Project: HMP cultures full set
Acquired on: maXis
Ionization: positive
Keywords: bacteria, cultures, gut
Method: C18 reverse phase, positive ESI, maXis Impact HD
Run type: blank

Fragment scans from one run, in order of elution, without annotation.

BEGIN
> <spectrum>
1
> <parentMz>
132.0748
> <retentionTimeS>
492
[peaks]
86.023;6%
86.074;100%
96.990;9%
100.990;7%
109.990;11%
132.077;22%
END

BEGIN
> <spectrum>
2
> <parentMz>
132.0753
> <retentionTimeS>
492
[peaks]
86.074;100%
88.484;6%
97.489;6%
99.487;13%
109.493;6%
132.075;25%
END

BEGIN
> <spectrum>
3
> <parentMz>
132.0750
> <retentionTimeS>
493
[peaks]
86.074;100%
87.075;16%
88.018;6%
99.997;6%
108.990;5%
120.001;7%
132.074;24%
END

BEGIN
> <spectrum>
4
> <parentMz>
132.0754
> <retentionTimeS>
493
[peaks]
86.075;100%
87.077;5%
96.985;7%
105.992;7%
121.942;5%
132.075;37%
END

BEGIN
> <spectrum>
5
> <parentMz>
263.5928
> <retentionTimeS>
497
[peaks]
83.040;12%
84.024;100%
86.023;16%
86.076;26%
87.078;15%
90.035;13%
110.047;47%
111.048;18%
132.076;12%
141.037;23%
142.044;13%
148.926;12%
163.058;17%
169.032;17%
175.057;14%
178.105;13%
210.092;15%
227.075;33%
END

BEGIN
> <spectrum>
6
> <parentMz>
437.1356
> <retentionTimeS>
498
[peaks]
136.048;38%
189.089;4%
203.068;100%
204.075;14%
207.077;22%
235.069;9%
267.037;4%
279.084;4%
321.094;5%
END

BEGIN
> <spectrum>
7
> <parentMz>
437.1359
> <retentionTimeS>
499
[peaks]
84.023;5%
136.051;23%
203.068;100%
204.063;6%
207.081;10%
267.039;7%
END

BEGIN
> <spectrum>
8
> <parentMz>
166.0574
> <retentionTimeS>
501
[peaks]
96.016;4%
103.033;9%
107.028;5%
120.056;100%
121.059;8%
149.031;7%
166.056;14%
END

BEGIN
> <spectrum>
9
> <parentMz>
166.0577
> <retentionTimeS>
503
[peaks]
109.049;6%
112.920;5%
120.055;100%
121.060;7%
124.063;10%
166.059;24%
END

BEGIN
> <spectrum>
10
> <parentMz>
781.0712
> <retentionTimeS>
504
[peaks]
91.036;3%
167.029;4%
223.029;5%
224.025;4%
225.009;5%
226.005;5%
285.968;3%
299.019;4%
355.017;5%
356.019;4%
357.016;4%
371.049;7%
372.046;5%
373.044;8%
431.024;3%
447.056;3%
448.059;3%
781.072;100%
END

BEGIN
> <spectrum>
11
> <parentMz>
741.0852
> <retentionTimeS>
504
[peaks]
91.035;11%
149.017;31%
167.027;47%
225.008;17%
226.007;10%
227.004;13%
239.058;42%
281.013;17%
299.016;100%
300.017;22%
301.014;20%
344.929;14%
355.015;21%
358.974;35%
414.971;26%
429.021;18%
503.031;39%
506.035;11%
END

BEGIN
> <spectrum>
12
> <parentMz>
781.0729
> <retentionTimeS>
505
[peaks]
223.029;4%
224.023;3%
225.008;7%
226.010;3%
355.016;6%
356.019;3%
357.010;3%
359.975;3%
371.048;7%
372.052;5%
373.047;8%
374.050;3%
430.030;4%
431.024;4%
445.054;3%
446.058;3%
447.042;4%
781.075;100%
END

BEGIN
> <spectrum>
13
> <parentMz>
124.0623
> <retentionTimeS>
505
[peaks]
82.043;6%
83.037;4%
106.050;11%
106.861;3%
124.063;100%
END

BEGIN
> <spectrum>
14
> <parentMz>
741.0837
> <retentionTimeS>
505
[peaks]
91.036;21%
149.018;25%
151.021;17%
167.027;30%
169.024;12%
225.012;21%
239.057;66%
282.989;21%
299.016;100%
300.014;17%
344.927;21%
355.017;16%
358.978;18%
414.973;28%
429.032;33%
430.030;20%
503.031;24%
558.521;10%
END

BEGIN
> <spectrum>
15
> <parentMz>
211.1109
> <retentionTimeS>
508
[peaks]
98.039;11%
136.095;8%
141.046;9%
151.070;6%
155.126;9%
156.070;9%
162.108;9%
166.043;5%
169.064;7%
183.122;5%
211.113;100%
END

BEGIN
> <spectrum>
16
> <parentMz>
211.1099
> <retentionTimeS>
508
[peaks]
81.050;8%
84.023;9%
86.076;39%
98.038;18%
136.088;7%
152.056;4%
153.040;11%
171.083;7%
183.118;13%
185.127;14%
211.110;100%
END

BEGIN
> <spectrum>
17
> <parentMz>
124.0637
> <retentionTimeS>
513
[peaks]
83.041;3%
95.066;3%
106.051;10%
107.989;3%
109.006;4%
124.063;100%
END

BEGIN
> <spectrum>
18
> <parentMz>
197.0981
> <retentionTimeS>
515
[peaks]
98.037;8%
109.052;9%
120.055;14%
132.044;7%
151.125;5%
155.050;6%
197.098;100%
END

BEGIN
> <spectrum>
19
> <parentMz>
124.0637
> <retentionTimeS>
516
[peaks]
83.042;13%
97.052;2%
106.050;2%
124.063;100%
END

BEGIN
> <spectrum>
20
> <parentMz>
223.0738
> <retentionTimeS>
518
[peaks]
97.045;8%
117.911;9%
120.059;100%
125.051;8%
143.090;12%
156.055;8%
162.970;9%
179.066;8%
223.072;6%
END

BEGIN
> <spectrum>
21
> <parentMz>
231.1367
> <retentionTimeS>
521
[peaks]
86.076;100%
130.079;13%
133.031;11%
162.024;9%
162.886;5%
184.067;7%
190.874;25%
231.134;20%
END

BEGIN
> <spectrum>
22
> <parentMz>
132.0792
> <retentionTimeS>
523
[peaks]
86.056;7%
86.077;100%
96.992;7%
109.990;6%
132.079;39%
END

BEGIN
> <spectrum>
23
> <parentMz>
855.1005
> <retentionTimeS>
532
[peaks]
223.033;12%
224.029;7%
225.011;7%
284.979;10%
297.044;7%
298.051;7%
299.038;10%
300.023;11%
355.023;20%
356.028;16%
358.983;9%
371.053;22%
372.057;15%
373.048;11%
374.058;7%
446.070;10%
447.059;11%
855.101;100%
END

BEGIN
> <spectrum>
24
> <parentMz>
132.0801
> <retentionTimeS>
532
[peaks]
84.026;4%
86.077;100%
97.989;5%
116.015;4%
132.078;14%
END

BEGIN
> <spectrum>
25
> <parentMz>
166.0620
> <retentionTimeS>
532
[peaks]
103.035;10%
120.059;100%
121.062;16%
124.067;7%
131.028;7%
166.063;29%
END

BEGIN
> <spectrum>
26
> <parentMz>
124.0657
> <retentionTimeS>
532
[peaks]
83.038;5%
105.051;4%
106.054;14%
124.066;100%
END

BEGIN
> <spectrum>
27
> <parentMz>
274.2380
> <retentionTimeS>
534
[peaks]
158.120;23%
161.064;9%
163.182;5%
188.086;10%
232.116;10%
256.230;10%
274.239;100%
END

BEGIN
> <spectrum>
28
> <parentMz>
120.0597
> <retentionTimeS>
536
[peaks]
103.038;10%
104.036;5%
105.021;5%
105.048;32%
120.059;100%
END

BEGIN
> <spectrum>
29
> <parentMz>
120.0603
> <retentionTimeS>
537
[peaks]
93.050;8%
103.037;22%
105.053;18%
120.059;100%
END

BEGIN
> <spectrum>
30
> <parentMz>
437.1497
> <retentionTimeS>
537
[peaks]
129.083;5%
130.027;4%
136.055;30%
161.036;5%
195.112;5%
197.058;4%
203.076;100%
204.082;27%
207.089;20%
235.073;9%
255.098;4%
267.033;13%
267.067;9%
366.104;5%
367.130;4%
402.173;5%
435.174;5%
435.193;5%
END

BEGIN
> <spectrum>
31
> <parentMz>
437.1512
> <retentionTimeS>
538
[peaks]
116.015;10%
122.067;7%
136.056;45%
137.062;10%
159.975;8%
170.016;8%
173.106;16%
184.868;8%
187.082;8%
203.074;100%
204.070;16%
207.106;8%
208.085;11%
216.003;10%
242.073;12%
400.009;7%
435.089;9%
435.286;10%
END

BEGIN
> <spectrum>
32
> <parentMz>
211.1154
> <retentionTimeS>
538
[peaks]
86.079;12%
91.034;9%
98.030;6%
119.071;8%
122.049;8%
136.055;8%
136.108;11%
155.951;6%
183.134;14%
211.116;100%
END

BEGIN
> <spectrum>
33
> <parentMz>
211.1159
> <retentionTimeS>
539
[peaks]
86.077;13%
98.035;4%
114.072;6%
121.080;7%
129.081;10%
135.097;10%
138.116;9%
140.128;9%
143.097;7%
149.048;9%
166.097;15%
173.069;13%
183.123;5%
185.084;6%
185.132;11%
211.117;100%
END

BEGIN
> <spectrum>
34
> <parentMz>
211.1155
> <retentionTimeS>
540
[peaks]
83.030;9%
86.079;18%
94.990;7%
98.041;5%
123.061;5%
135.099;4%
137.067;5%
138.104;4%
139.008;3%
169.061;8%
180.033;4%
183.120;5%
211.116;100%
END

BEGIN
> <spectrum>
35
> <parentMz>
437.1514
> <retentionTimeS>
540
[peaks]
76.987;6%
117.955;11%
119.029;9%
136.058;15%
137.034;7%
137.054;5%
186.934;7%
203.075;100%
204.079;6%
207.091;6%
235.946;7%
267.040;13%
267.075;8%
268.020;5%
268.053;7%
269.078;5%
300.755;6%
339.122;7%
END

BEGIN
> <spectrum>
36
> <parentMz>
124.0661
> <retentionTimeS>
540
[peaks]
83.042;5%
105.050;4%
106.053;10%
107.035;4%
124.067;100%
END

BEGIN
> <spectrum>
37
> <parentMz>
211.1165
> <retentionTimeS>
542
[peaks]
84.025;9%
86.074;7%
98.046;7%
114.073;6%
155.956;13%
156.049;4%
156.128;6%
169.095;8%
183.121;18%
193.069;7%
194.093;5%
195.049;6%
211.117;100%
END

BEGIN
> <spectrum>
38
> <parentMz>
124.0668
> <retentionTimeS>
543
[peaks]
80.039;2%
83.043;3%
106.053;11%
107.059;3%
124.066;100%
END

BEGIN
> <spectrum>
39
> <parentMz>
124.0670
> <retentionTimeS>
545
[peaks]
82.922;5%
105.052;6%
107.042;5%
108.062;9%
124.068;100%
END

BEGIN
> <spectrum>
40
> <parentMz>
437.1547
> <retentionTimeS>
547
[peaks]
110.047;5%
136.055;24%
177.089;4%
183.103;5%
185.041;5%
185.070;6%
187.049;5%
203.041;4%
203.078;100%
205.081;5%
207.086;12%
267.057;6%
268.046;6%
354.106;5%
399.318;4%
END

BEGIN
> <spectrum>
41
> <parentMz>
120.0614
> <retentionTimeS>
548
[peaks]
79.037;8%
103.036;15%
105.051;21%
118.043;5%
120.063;100%
END

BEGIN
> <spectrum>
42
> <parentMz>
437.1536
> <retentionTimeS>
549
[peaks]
107.949;6%
119.032;6%
120.031;7%
136.058;13%
146.027;4%
176.072;6%
194.031;8%
203.074;100%
207.089;27%
208.094;6%
235.080;8%
239.099;5%
267.045;10%
280.146;5%
332.124;7%
352.758;5%
399.097;7%
435.388;6%
END

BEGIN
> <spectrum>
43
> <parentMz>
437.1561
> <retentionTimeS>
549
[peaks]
98.899;8%
120.034;11%
136.057;31%
156.085;10%
158.911;6%
175.009;12%
185.072;11%
203.023;11%
203.078;100%
207.081;19%
208.084;10%
208.938;12%
209.072;7%
267.042;35%
269.110;14%
322.154;11%
346.199;13%
423.114;7%
END

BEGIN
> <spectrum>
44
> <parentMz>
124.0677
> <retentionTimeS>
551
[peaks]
84.026;2%
106.041;3%
106.054;6%
124.068;100%
END

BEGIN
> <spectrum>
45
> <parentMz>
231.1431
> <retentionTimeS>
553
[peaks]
86.080;100%
87.086;10%
118.071;9%
133.040;10%
133.087;9%
176.081;7%
184.875;10%
189.089;5%
190.092;7%
190.875;12%
231.144;23%
END

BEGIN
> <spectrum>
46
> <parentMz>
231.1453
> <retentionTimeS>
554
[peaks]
86.080;100%
87.083;23%
94.992;5%
99.040;9%
118.069;6%
120.046;6%
122.066;9%
145.080;7%
162.974;6%
178.883;5%
181.075;7%
184.864;8%
185.139;15%
185.871;4%
188.889;6%
190.880;33%
225.891;6%
231.148;26%
END

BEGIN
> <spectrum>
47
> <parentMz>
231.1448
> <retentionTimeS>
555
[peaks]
86.080;100%
87.062;4%
87.078;12%
118.069;9%
132.074;5%
175.078;9%
182.076;5%
184.859;6%
186.070;5%
188.888;6%
190.883;6%
192.021;8%
231.147;28%
END

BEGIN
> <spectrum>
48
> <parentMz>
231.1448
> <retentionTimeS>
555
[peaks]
79.037;5%
86.080;100%
113.050;5%
118.066;5%
231.142;11%
END

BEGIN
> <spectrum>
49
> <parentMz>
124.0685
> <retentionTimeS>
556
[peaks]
79.035;3%
105.051;1%
106.057;6%
107.042;2%
124.068;100%
END

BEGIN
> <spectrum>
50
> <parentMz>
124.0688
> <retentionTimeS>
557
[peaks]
83.047;8%
106.059;8%
124.068;100%
END

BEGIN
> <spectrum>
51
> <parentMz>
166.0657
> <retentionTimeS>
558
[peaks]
120.062;100%
121.068;12%
166.064;19%
END

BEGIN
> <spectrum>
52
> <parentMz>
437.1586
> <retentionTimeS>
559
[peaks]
84.063;6%
89.040;8%
117.041;10%
121.067;8%
130.067;6%
136.056;16%
141.086;5%
179.884;6%
203.081;100%
204.080;26%
207.086;8%
208.096;7%
213.142;7%
267.055;18%
323.866;6%
332.266;10%
347.206;7%
435.118;8%
END

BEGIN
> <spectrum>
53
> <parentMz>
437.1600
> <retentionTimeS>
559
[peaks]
86.080;8%
101.043;12%
110.052;8%
116.055;9%
136.057;40%
154.911;8%
173.100;7%
203.079;100%
205.084;16%
207.085;21%
235.082;11%
267.054;22%
268.015;11%
269.080;12%
273.091;12%
284.079;13%
386.155;11%
427.151;9%
END

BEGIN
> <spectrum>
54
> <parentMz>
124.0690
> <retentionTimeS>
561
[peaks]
80.036;3%
83.032;3%
106.032;3%
106.056;15%
112.017;3%
124.069;100%
END

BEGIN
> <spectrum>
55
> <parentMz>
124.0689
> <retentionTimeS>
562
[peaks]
84.042;4%
106.050;8%
106.067;3%
124.070;100%
END

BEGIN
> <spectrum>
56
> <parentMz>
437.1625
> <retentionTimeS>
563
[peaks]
119.030;9%
120.062;6%
136.055;23%
203.080;100%
207.090;33%
211.123;5%
231.066;8%
235.083;18%
240.855;4%
267.050;17%
269.075;8%
286.813;7%
300.043;8%
351.164;5%
400.127;4%
411.182;6%
415.926;5%
435.338;6%
END

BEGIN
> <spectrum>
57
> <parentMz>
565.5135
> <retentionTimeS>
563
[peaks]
190.883;5%
281.265;20%
282.251;100%
283.250;17%
299.277;41%
300.277;8%
309.295;46%
310.281;83%
311.287;25%
327.306;43%
328.308;19%
547.501;6%
563.310;4%
565.515;87%
END

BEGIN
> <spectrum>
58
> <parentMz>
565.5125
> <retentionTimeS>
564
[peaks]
281.270;30%
282.252;88%
283.255;15%
299.277;35%
300.275;10%
309.296;18%
310.281;100%
311.278;16%
327.305;38%
328.310;13%
547.498;6%
565.511;66%
END

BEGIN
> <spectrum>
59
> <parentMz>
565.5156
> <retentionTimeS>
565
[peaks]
281.269;27%
282.252;87%
283.255;24%
299.277;40%
300.278;7%
309.298;18%
310.281;100%
311.286;22%
327.307;38%
328.304;8%
565.517;65%
END

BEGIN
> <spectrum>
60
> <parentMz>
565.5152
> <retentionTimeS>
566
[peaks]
281.268;34%
282.252;91%
283.258;19%
299.277;52%
300.278;8%
309.298;31%
310.281;88%
311.284;17%
327.306;63%
328.311;7%
565.516;100%
END
